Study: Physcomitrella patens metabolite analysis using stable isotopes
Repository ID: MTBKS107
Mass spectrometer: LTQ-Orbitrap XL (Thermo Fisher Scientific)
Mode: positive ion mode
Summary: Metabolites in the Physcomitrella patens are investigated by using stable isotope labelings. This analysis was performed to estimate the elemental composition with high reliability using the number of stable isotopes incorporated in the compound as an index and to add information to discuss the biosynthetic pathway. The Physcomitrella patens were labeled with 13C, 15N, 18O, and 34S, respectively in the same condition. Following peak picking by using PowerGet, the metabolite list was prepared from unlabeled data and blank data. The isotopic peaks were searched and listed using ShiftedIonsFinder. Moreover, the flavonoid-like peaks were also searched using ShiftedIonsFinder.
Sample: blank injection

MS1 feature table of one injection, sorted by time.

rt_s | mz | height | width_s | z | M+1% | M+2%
1131 | 149.956 | 5.3e3 | 17 | - | - | -
1131 | 171.146 | 3.6e3 | 19 | - | - | -
1131 | 443.215 | 3.5e3 | 50 | - | - | -
1131 | 578.515 | 3.3e3 | 22 | - | - | -
1131 | 192.065 | 3.2e3 | 10 | - | - | -
1131 | 1314.590 | 3.1e3 | 10 | - | - | -
1134 | 578.665 | 3.2e3 | 12 | - | - | -
1136 | 581.150 | 1.9e4 | 12 | 1 | 27 | -
1136 | 176.923 | 3.0e3 | 15 | - | - | -
1138 | 135.102 | 2.7e4 | 62 | - | - | -
1138 | 388.342 | 1.3e4 | 725 | - | - | -
1138 | 228.986 | 8.0e3 | 19 | - | - | -
1138 | 630.191 | 7.8e3 | 150 | 1 | 29 | -
1138 | 172.956 | 7.7e3 | 36 | - | - | -
1138 | 197.641 | 7.4e3 | 27 | - | - | -
1138 | 226.159 | 7.1e3 | 39 | - | - | -
1138 | 101.096 | 6.8e3 | 22 | - | - | -
1138 | 578.620 | 6.8e3 | 22 | - | - | -
1138 | 185.117 | 6.7e3 | 124 | - | - | -
1138 | 578.554 | 5.9e3 | 19 | - | - | -
1138 | 200.033 | 5.6e3 | 41 | - | - | -
1138 | 102.536 | 5.2e3 | 43 | - | - | -
1138 | 188.626 | 5.0e3 | 242 | - | - | -
1138 | 145.133 | 4.8e3 | 7 | - | - | -
1138 | 188.623 | 4.8e3 | 303 | - | - | -
1138 | 188.633 | 4.7e3 | 178 | - | - | -
1138 | 188.639 | 4.5e3 | 178 | - | - | -
1138 | 188.630 | 4.2e3 | 250 | - | - | -
1138 | 214.107 | 4.1e3 | 27 | - | - | -
1138 | 193.989 | 3.9e3 | 29 | - | - | -
1138 | 197.036 | 3.8e3 | 31 | - | - | -
1138 | 188.646 | 3.7e3 | 76 | - | - | -
1138 | 199.096 | 3.4e3 | 50 | - | - | -
1138 | 139.988 | 3.3e3 | 29 | - | - | -
1138 | 172.038 | 3.1e3 | 26 | - | - | -
1138 | 188.610 | 3.1e3 | 190 | - | - | -
1138 | 225.149 | 3.0e3 | 65 | - | - | -
1138 | 294.228 | 3.0e3 | 41 | - | - | -
1138 | 188.642 | 2.9e3 | 436 | - | - | -
1138 | 307.999 | 2.9e3 | 41 | - | - | -
1141 | 371.228 | 1.5e4 | 10 | - | - | -
1141 | 578.700 | 4.1e3 | 31 | - | - | -
1143 | 110.522 | 1.9e4 | 209 | - | - | -
1143 | 314.217 | 3.7e3 | 12 | - | - | -
1143 | 578.603 | 3.5e3 | 38 | - | - | -
1143 | 390.111 | 3.5e3 | 107 | - | - | -
1146 | 227.128 | 1.2e4 | 14 | - | - | -
1146 | 406.207 | 1.0e4 | 10 | - | - | -
1146 | 115.112 | 4.6e3 | 17 | - | - | -
1146 | 174.112 | 4.2e3 | 12 | - | - | -
1146 | 161.469 | 3.7e3 | 133 | - | - | -
1146 | 159.102 | 3.6e3 | 67 | - | - | -
1146 | 116.107 | 3.5e3 | 78 | - | - | -
1150 | 118.042 | 6.6e3 | 22 | - | - | -
1150 | 165.055 | 5.0e3 | 7 | - | - | -
1150 | 578.774 | 3.4e3 | 67 | - | - | -
1153 | 201.094 | 5.6e3 | 109 | - | - | -
1153 | 241.143 | 3.1e3 | 131 | - | - | -
1155 | 426.051 | 7.5e3 | 10 | - | - | -
1155 | 197.636 | 3.2e3 | 83 | - | - | -
1155 | 194.042 | 2.9e3 | 55 | - | - | -
1158 | 414.140 | 1.5e4 | 10 | - | - | -
1158 | 369.118 | 9.2e3 | 12 | - | - | -
1158 | 252.087 | 8.2e3 | 10 | - | - | -
1158 | 234.076 | 6.0e3 | 10 | - | - | -
1160 | 402.233 | 7.7e3 | 17 | - | - | -
1160 | 324.069 | 3.4e3 | 178 | - | - | -
1162 | 578.657 | 4.5e3 | 24 | - | - | -
1162 | 578.634 | 3.7e3 | 14 | 3 | 81 | -
1162 | 222.170 | 3.3e3 | 141 | - | - | -
1162 | 654.130 | 3.0e3 | 12 | - | - | -
1165 | 975.071 | 3.1e3 | 19 | - | - | -
1167 | 524.521 | 1.6e4 | 12 | 2 | 46 | -
1167 | 1088.054 | 4.9e3 | 12 | - | - | -
1167 | 1047.028 | 4.6e3 | 10 | - | - | -
1167 | 187.133 | 2.9e3 | 100 | - | - | -
1170 | 284.295 | 3.6e3 | 45 | - | - | -
1170 | 241.074 | 3.2e3 | 17 | - | - | -
1177 | 259.050 | 2.0e4 | 48 | - | - | -
1177 | 187.957 | 1.7e4 | 73 | - | - | -
1177 | 228.986 | 1.5e4 | 29 | - | - | -
1177 | 941.089 | 1.0e4 | 10 | - | - | -
1177 | 145.930 | 1.0e4 | 24 | - | - | -
1177 | 1128.137 | 9.5e3 | 12 | - | - | -
1177 | 190.951 | 9.1e3 | 24 | - | - | -
1177 | 176.972 | 8.3e3 | 19 | - | - | -
1177 | 109.522 | 7.7e3 | 33 | - | - | -
1177 | 578.613 | 3.1e3 | 26 | - | - | -
1179 | 415.254 | 1.4e4 | 10 | - | - | -
1179 | 218.024 | 7.2e3 | 52 | - | - | -
1179 | 200.991 | 6.8e3 | 38 | - | - | -
1179 | 112.520 | 4.9e3 | 14 | - | - | -
1179 | 139.988 | 4.4e3 | 17 | - | - | -
1179 | 232.985 | 4.1e3 | 26 | - | - | -
1179 | 176.922 | 3.5e3 | 100 | - | - | -
1179 | 578.877 | 3.2e3 | 38 | - | - | -
1179 | 239.983 | 3.1e3 | 41 | - | - | -
1179 | 171.993 | 3.0e3 | 40 | - | - | -
1182 | 186.947 | 4.0e3 | 31 | - | - | -
1182 | 186.966 | 4.0e3 | 17 | - | - | -
1182 | 1146.147 | 3.4e3 | 12 | - | - | -
1184 | 190.993 | 1.0e4 | 390 | - | - | -
1184 | 166.107 | 3.0e3 | 57 | - | - | -
1184 | 216.207 | 2.9e3 | 28 | - | - | -
1186 | 578.948 | 4.7e3 | 14 | - | - | -
1186 | 229.143 | 3.9e3 | 149 | - | - | -
1189 | 578.779 | 4.3e3 | 19 | - | - | -
1191 | 186.953 | 7.9e3 | 28 | - | - | -
1191 | 578.739 | 4.6e3 | 24 | - | - | -
1191 | 157.999 | 4.1e3 | 69 | - | - | -
1191 | 110.022 | 3.8e3 | 21 | - | - | -
1191 | 232.170 | 3.6e3 | 78 | - | - | -
1191 | 158.957 | 3.4e3 | 118 | - | - | -
1191 | 141.952 | 3.0e3 | 45 | - | - | -
1191 | 776.232 | 2.9e3 | 26 | - | - | -
1193 | 122.096 | 3.5e3 | 235 | - | - | -
1193 | 105.016 | 3.3e3 | 218 | - | - | -
1193 | 171.147 | 3.2e3 | 26 | - | - | -
1193 | 218.139 | 3.1e3 | 190 | - | - | -
1196 | 578.962 | 3.0e3 | 24 | - | - | -
1198 | 159.084 | 1.9e4 | 93 | - | - | -
1198 | 191.128 | 4.3e3 | 28 | - | - | -
1200 | 446.260 | 7.1e3 | 10 | - | - | -
1200 | 578.915 | 3.2e3 | 17 | - | - | -
1200 | 741.195 | 3.2e3 | 33 | - | - | -
1200 | 656.226 | 3.1e3 | 38 | - | - | -
1203 | 280.082 | 5.6e3 | 10 | - | - | -
1203 | 578.899 | 4.8e3 | 19 | - | - | -
1203 | 161.063 | 4.3e3 | 52 | - | - | -
1203 | 175.078 | 4.2e3 | 79 | - | - | -
1205 | 154.990 | 2.3e4 | 1338 | - | - | -
1205 | 611.168 | 4.8e3 | 55 | - | - | -
1208 | 210.170 | 2.7e4 | 36 | 1 | 9 | -
1208 | 605.150 | 1.7e4 | 12 | 1 | 34 | -
1208 | 100.510 | 1.5e4 | 14 | - | - | -
1208 | 186.959 | 1.5e4 | 14 | - | - | -
1208 | 228.986 | 1.4e4 | 28 | - | - | -
1208 | 238.201 | 1.2e4 | 40 | - | - | -
1208 | 113.017 | 9.8e3 | 24 | - | - | -
1208 | 186.981 | 7.4e3 | 12 | - | - | -
1208 | 188.960 | 7.0e3 | 12 | - | - | -
1208 | 277.965 | 4.9e3 | 55 | - | - | -
1208 | 578.850 | 3.8e3 | 57 | - | - | -
1208 | 308.996 | 3.8e3 | 19 | - | - | -
1208 | 114.016 | 3.6e3 | 14 | - | - | -
1208 | 113.096 | 3.5e3 | 21 | - | - | -
1208 | 578.885 | 3.4e3 | 47 | - | - | -
1208 | 276.011 | 3.0e3 | 52 | - | - | -
1210 | 299.076 | 8.4e3 | 10 | - | - | -
1210 | 117.091 | 5.2e3 | 33 | - | - | -
1210 | 438.217 | 3.2e3 | 69 | - | - | -
1210 | 167.107 | 3.2e3 | 64 | - | - | -
1212 | 205.134 | 2.5e4 | 10 | - | - | -
1212 | 149.117 | 6.1e3 | 24 | - | - | -
1212 | 215.125 | 5.3e3 | 36 | - | - | -
1215 | 459.280 | 1.0e4 | 12 | - | - | -
1215 | 178.009 | 9.0e3 | 312 | - | - | -
1215 | 801.078 | 5.3e3 | 17 | 1 | 33 | -
1215 | 988.126 | 4.3e3 | 24 | - | - | -
1215 | 334.222 | 3.8e3 | 12 | - | - | -
1215 | 201.993 | 3.7e3 | 271 | - | - | -
1215 | 132.102 | 3.1e3 | 71 | - | - | -
1217 | 107.506 | 7.5e3 | 50 | - | - | -
1217 | 260.186 | 3.0e3 | 117 | - | - | -
1219 | 159.006 | 9.5e3 | 489 | - | - | -
1222 | 1144.133 | 7.1e3 | 12 | - | - | -
1222 | 957.084 | 6.2e3 | 9 | - | - | -
1222 | 161.469 | 4.1e3 | 62 | - | - | -
1222 | 148.068 | 3.5e3 | 19 | - | - | -
1222 | 233.175 | 3.3e3 | 97 | - | - | -
1224 | 217.125 | 3.6e3 | 88 | - | - | -
1226 | 197.636 | 5.8e3 | 21 | - | - | -
1226 | 171.102 | 5.5e3 | 139 | - | - | -
1226 | 578.485 | 4.2e3 | 16 | - | - | -
1226 | 578.586 | 3.8e3 | 24 | - | - | -
1226 | 241.074 | 3.3e3 | 21 | - | - | -
1226 | 329.305 | 3.0e3 | 61 | - | - | -
1229 | 272.530 | 7.5e3 | 9 | - | - | -
1229 | 536.220 | 3.2e3 | 249 | - | - | -
1231 | 186.959 | 1.1e4 | 19 | - | - | -
1231 | 232.985 | 4.9e3 | 33 | - | - | -
1231 | 304.212 | 4.5e3 | 14 | - | - | -
1231 | 758.222 | 3.5e3 | 368 | - | - | -
1231 | 145.035 | 3.1e3 | 155 | - | - | -
1233 | 578.551 | 4.1e3 | 14 | - | - | -
1233 | 167.034 | 3.7e3 | 26 | - | - | -
1233 | 539.146 | 3.4e3 | 181 | - | - | -
1233 | 280.176 | 3.3e3 | 31 | - | - | -
1236 | 412.218 | 6.9e3 | 12 | - | - | -
1236 | 578.393 | 3.6e3 | 19 | - | - | -
1236 | 578.430 | 3.6e3 | 19 | - | - | -
1236 | 578.408 | 2.9e3 | 17 | - | - | -
1243 | 503.306 | 1.1e4 | 10 | - | - | -
1245 | 179.064 | 6.6e3 | 158 | - | - | -
1245 | 199.133 | 5.0e3 | 98 | - | - | -
1245 | 326.254 | 4.7e3 | 120 | - | - | -
1245 | 128.107 | 4.6e3 | 163 | - | - | -
1248 | 174.128 | 1.3e4 | 1131 | - | - | -
1248 | 152.017 | 4.3e3 | 61 | - | - | -
1250 | 578.577 | 3.4e3 | 22 | - | - | -
1255 | 197.636 | 6.1e3 | 43 | - | - | -
1255 | 438.218 | 3.1e3 | 51 | - | - | -
1257 | 578.522 | 3.1e3 | 36 | - | - | -
1260 | 578.798 | 4.1e3 | 19 | - | - | -
1260 | 110.019 | 4.0e3 | 36 | - | - | -
1260 | 182.139 | 3.4e3 | 110 | - | - | -
1260 | 213.112 | 3.0e3 | 211 | - | - | -
1262 | 159.969 | 9.1e3 | 12 | - | - | -
1262 | 101.071 | 6.2e3 | 27 | - | - | -
1262 | 534.312 | 4.8e3 | 19 | - | - | -
1265 | 129.127 | 3.0e4 | 10 | - | - | -
1265 | 176.972 | 1.6e4 | 12 | - | - | -
1265 | 217.998 | 1.5e4 | 12 | - | - | -
1265 | 245.993 | 1.3e4 | 10 | - | - | -
1265 | 264.004 | 5.9e3 | 22 | - | - | -
1265 | 188.635 | 4.5e3 | 385 | - | - | -
1265 | 188.633 | 4.2e3 | 498 | - | - | -
1265 | 171.146 | 3.8e3 | 56 | - | - | -
1265 | 150.014 | 3.7e3 | 75 | - | - | -
1265 | 234.170 | 3.1e3 | 20 | - | - | -
1267 | 201.008 | 2.5e4 | 15 | - | - | -
1267 | 170.469 | 2.1e4 | 7 | - | - | -
1267 | 250.991 | 2.1e4 | 34 | - | - | -
1267 | 187.957 | 2.0e4 | 12 | - | - | -
1267 | 100.510 | 1.8e4 | 12 | - | - | -
1267 | 156.966 | 1.7e4 | 15 | - | - | -
1267 | 225.987 | 1.5e4 | 12 | - | - | -
1267 | 111.522 | 1.4e4 | 12 | - | - | -
1267 | 128.951 | 1.2e4 | 12 | - | - | -
1267 | 197.993 | 8.5e3 | 15 | - | - | -
1267 | 181.988 | 8.2e3 | 10 | - | - | -
1267 | 113.017 | 7.9e3 | 10 | - | - | -
1267 | 159.962 | 6.5e3 | 12 | - | - | -
1267 | 242.035 | 6.4e3 | 15 | - | - | -
1267 | 271.086 | 4.9e3 | 26 | - | - | -
1267 | 112.520 | 4.5e3 | 14 | - | - | -
1267 | 139.988 | 4.4e3 | 19 | - | - | -
1267 | 188.632 | 4.1e3 | 80 | - | - | -
1267 | 190.979 | 3.5e3 | 325 | - | - | -
1267 | 578.785 | 3.4e3 | 39 | - | - | -
1267 | 188.633 | 3.2e3 | 440 | - | - | -
1267 | 188.640 | 3.2e3 | 233 | - | - | -
1267 | 171.993 | 3.2e3 | 29 | - | - | -
1267 | 308.996 | 3.0e3 | 30 | - | - | -
1270 | 287.081 | 2.0e4 | 12 | - | - | -
1270 | 147.031 | 4.2e3 | 39 | - | - | -
1270 | 135.117 | 4.1e3 | 10 | - | - | -
1270 | 188.628 | 3.7e3 | 234 | - | - | -
1270 | 188.635 | 3.6e3 | 449 | - | - | -
1270 | 188.639 | 3.3e3 | 137 | - | - | -
1270 | 188.649 | 3.3e3 | 108 | - | - | -
1272 | 799.062 | 2.9e4 | 27 | 1 | 31 | 8
1272 | 246.055 | 3.2e3 | 10 | - | - | -
1274 | 276.181 | 8.3e3 | 49 | - | - | -
1274 | 183.102 | 8.1e3 | 102 | - | - | -
1274 | 201.112 | 5.8e3 | 24 | - | - | -
1274 | 130.522 | 4.0e3 | 84 | - | - | -
1274 | 781.052 | 3.7e3 | 22 | - | - | -
1274 | 236.149 | 3.4e3 | 20 | - | - | -
1274 | 194.042 | 3.4e3 | 37 | - | - | -
1274 | 578.706 | 2.9e3 | 20 | - | - | -
1277 | 200.996 | 2.9e4 | 37 | - | - | -
1277 | 234.134 | 4.8e3 | 37 | - | - | -
1277 | 218.139 | 3.9e3 | 99 | - | - | -
1279 | 413.182 | 1.9e4 | 8 | - | - | -
1279 | 806.141 | 7.6e3 | 12 | - | - | -
1279 | 232.154 | 6.5e3 | 139 | - | - | -
1279 | 619.093 | 3.9e3 | 15 | - | - | -
1282 | 195.993 | 1.1e4 | 448 | - | - | -
1282 | 102.128 | 7.0e3 | 488 | - | - | -
1282 | 196.154 | 6.7e3 | 90 | - | - | -
1282 | 215.110 | 5.8e3 | 109 | - | - | -
1282 | 557.172 | 3.8e3 | 57 | - | - | -
1282 | 578.640 | 3.4e3 | 22 | - | - | -
1282 | 181.122 | 3.1e3 | 115 | - | - | -
1282 | 143.040 | 3.1e3 | 283 | - | - | -
1282 | 308.207 | 3.0e3 | 85 | - | - | -
1284 | 795.346 | 6.9e3 | 10 | - | - | -
1284 | 578.738 | 4.1e3 | 17 | - | - | -
1284 | 264.163 | 3.5e3 | 60 | - | - | -
1284 | 122.096 | 3.2e3 | 77 | - | - | -
1287 | 216.207 | 3.6e3 | 96 | - | - | -
1287 | 200.991 | 3.6e3 | 22 | - | - | -
1287 | 148.018 | 3.1e3 | 113 | - | - | -
1292 | 578.339 | 4.9e3 | 10 | - | - | -
1294 | 608.385 | 1.6e4 | 10 | - | - | -
1294 | 262.165 | 8.3e3 | 74 | - | - | -
1294 | 290.196 | 7.5e3 | 32 | - | - | -
1294 | 491.119 | 5.9e3 | 10 | - | - | -
1294 | 495.165 | 2.9e3 | 13 | - | - | -
1297 | 628.195 | 2.1e4 | 1176 | - | - | -
1297 | 110.522 | 1.6e4 | 30 | - | - | -
1297 | 465.127 | 4.5e3 | 89 | - | - | -
1299 | 228.986 | 7.6e3 | 27 | - | - | -
1299 | 102.536 | 3.7e3 | 17 | - | - | -
1302 | 245.138 | 4.2e3 | 27 | - | - | -
1304 | 233.120 | 3.8e3 | 32 | - | - | -
1306 | 595.166 | 8.7e3 | 7 | - | - | -
1306 | 578.677 | 3.3e3 | 85 | - | - | -
1306 | 311.222 | 3.2e3 | 25 | - | - | -
1309 | 188.128 | 3.1e4 | 12 | - | - | -
1309 | 170.118 | 8.8e3 | 12 | - | - | -
1309 | 228.986 | 7.0e3 | 27 | - | - | -
1309 | 233.186 | 3.4e3 | 10 | - | - | -
1311 | 629.194 | 8.6e3 | 805 | - | - | -
1314 | 652.412 | 9.4e3 | 8 | - | - | -
1314 | 290.160 | 6.2e3 | 25 | - | - | -
1316 | 416.373 | 1.3e4 | 207 | 1 | 24 | -
1316 | 318.191 | 8.1e3 | 22 | - | - | -
1316 | 304.175 | 7.9e3 | 529 | - | - | -
1316 | 186.981 | 6.7e3 | 20 | - | - | -
1316 | 186.961 | 5.4e3 | 52 | - | - | -
1316 | 508.189 | 4.3e3 | 96 | - | - | -
1319 | 200.996 | 2.1e4 | 25 | - | - | -
1321 | 958.152 | 6.2e3 | 10 | - | - | -
1321 | 197.634 | 5.0e3 | 20 | - | - | -
1321 | 255.243 | 4.0e3 | 55 | - | - | -
1321 | 656.226 | 3.7e3 | 179 | - | - | -
1321 | 402.358 | 3.4e3 | 323 | - | - | -
1321 | 239.983 | 3.1e3 | 143 | - | - | -
1324 | 771.104 | 4.3e3 | 13 | - | - | -
1324 | 249.170 | 3.2e3 | 135 | - | - | -
1326 | 112.018 | 2.0e4 | 18 | - | - | -
1326 | 110.522 | 1.2e4 | 13 | - | - | -
1326 | 972.131 | 4.1e3 | 18 | - | - | -
1326 | 200.991 | 3.7e3 | 28 | - | - | -
1329 | 186.953 | 8.9e3 | 18 | - | - | -
1329 | 157.999 | 5.0e3 | 38 | - | - | -
1329 | 197.635 | 4.6e3 | 20 | - | - | -
1329 | 149.956 | 3.1e3 | 45 | - | - | -
1334 | 152.017 | 3.5e3 | 45 | - | - | -
1334 | 578.756 | 3.5e3 | 30 | - | - | -
1337 | 231.159 | 3.4e3 | 224 | - | - | -
1339 | 110.522 | 1.3e4 | 18 | - | - | -
1339 | 228.986 | 6.2e3 | 13 | - | - | -
1339 | 578.822 | 4.3e3 | 116 | - | - | -
1339 | 578.877 | 3.2e3 | 13 | - | - | -
1342 | 169.086 | 6.2e3 | 32 | - | - | -
1342 | 116.107 | 3.1e3 | 224 | - | - | -
1342 | 359.261 | 3.1e3 | 88 | - | - | -
1344 | 583.206 | 3.3e3 | 97 | - | - | -
1344 | 189.094 | 3.0e3 | 109 | - | - | -
1344 | 185.154 | 2.9e3 | 100 | - | - | -
1346 | 449.108 | 9.8e3 | 13 | - | - | -
1346 | 129.127 | 9.3e3 | 15 | - | - | -
1346 | 197.634 | 4.9e3 | 72 | - | - | -
1346 | 200.991 | 4.0e3 | 45 | - | - | -
1346 | 271.087 | 3.6e3 | 70 | - | - | -
1349 | 152.017 | 4.7e3 | 13 | - | - | -
1349 | 102.536 | 3.8e3 | 58 | - | - | -
1351 | 110.522 | 1.8e4 | 42 | - | - | -
1351 | 684.813 | 8.6e3 | 8 | - | - | -
1351 | 171.101 | 4.5e3 | 50 | - | - | -
1354 | 112.018 | 2.1e4 | 40 | - | - | -
1354 | 228.986 | 6.1e3 | 15 | - | - | -
1354 | 1121.641 | 3.6e3 | 22 | - | - | -
1354 | 578.941 | 3.5e3 | 17 | - | - | -
1354 | 112.519 | 3.3e3 | 47 | - | - | -
1357 | 197.117 | 4.1e3 | 413 | - | - | -
1357 | 199.169 | 3.1e3 | 68 | - | - | -
1359 | 161.469 | 3.0e3 | 45 | - | - | -
1361 | 173.099 | 1.6e4 | 73 | - | - | -
1361 | 422.326 | 8.1e3 | 392 | - | - | -
1361 | 578.716 | 3.2e3 | 38 | - | - | -
1366 | 168.065 | 1.5e4 | 13 | - | - | -
1366 | 578.835 | 3.1e3 | 17 | - | - | -
1369 | 306.191 | 6.9e3 | 113 | - | - | -
1369 | 101.060 | 3.2e3 | 110 | - | - | -
1374 | 171.101 | 4.7e3 | 13 | - | - | -
1374 | 231.141 | 3.6e3 | 65 | - | - | -
1374 | 578.512 | 3.1e3 | 13 | - | - | -
1374 | 578.630 | 2.9e3 | 10 | - | - | -
1379 | 578.616 | 5.1e3 | 20 | - | - | -
1379 | 215.128 | 4.3e3 | 238 | - | - | -
1379 | 105.016 | 3.6e3 | 35 | - | - | -
1379 | 584.204 | 3.6e3 | 143 | - | - | -
1379 | 145.035 | 3.3e3 | 215 | - | - | -
1381 | 578.675 | 4.6e3 | 20 | - | - | -
1381 | 578.649 | 3.0e3 | 48 | - | - | -
1386 | 182.190 | 2.0e4 | 13 | - | - | -
1386 | 112.018 | 1.7e4 | 13 | - | - | -
1386 | 186.953 | 5.8e3 | 23 | - | - | -
1386 | 158.000 | 3.8e3 | 88 | - | - | -
1386 | 578.687 | 3.4e3 | 113 | - | - | -
1386 | 578.637 | 3.0e3 | 28 | - | - | -
1391 | 167.013 | 2.4e4 | 193 | - | - | -
1391 | 159.969 | 1.0e4 | 13 | - | - | -
1391 | 176.972 | 9.3e3 | 28 | - | - | -
1391 | 125.986 | 7.9e3 | 50 | - | - | -
1391 | 250.991 | 6.4e3 | 25 | - | - | -
1391 | 292.176 | 4.2e3 | 68 | - | - | -
1394 | 302.196 | 3.1e3 | 73 | - | - | -
1396 | 157.122 | 3.9e3 | 121 | - | - | -
1399 | 112.018 | 2.1e4 | 15 | - | - | -
1399 | 110.522 | 9.3e3 | 10 | - | - | -
1399 | 578.756 | 3.2e3 | 50 | - | - | -
1401 | 228.986 | 6.3e3 | 55 | - | - | -
1401 | 278.160 | 5.9e3 | 62 | - | - | -
1401 | 260.149 | 3.4e3 | 193 | - | - | -
1401 | 102.055 | 2.9e3 | 90 | - | - | -
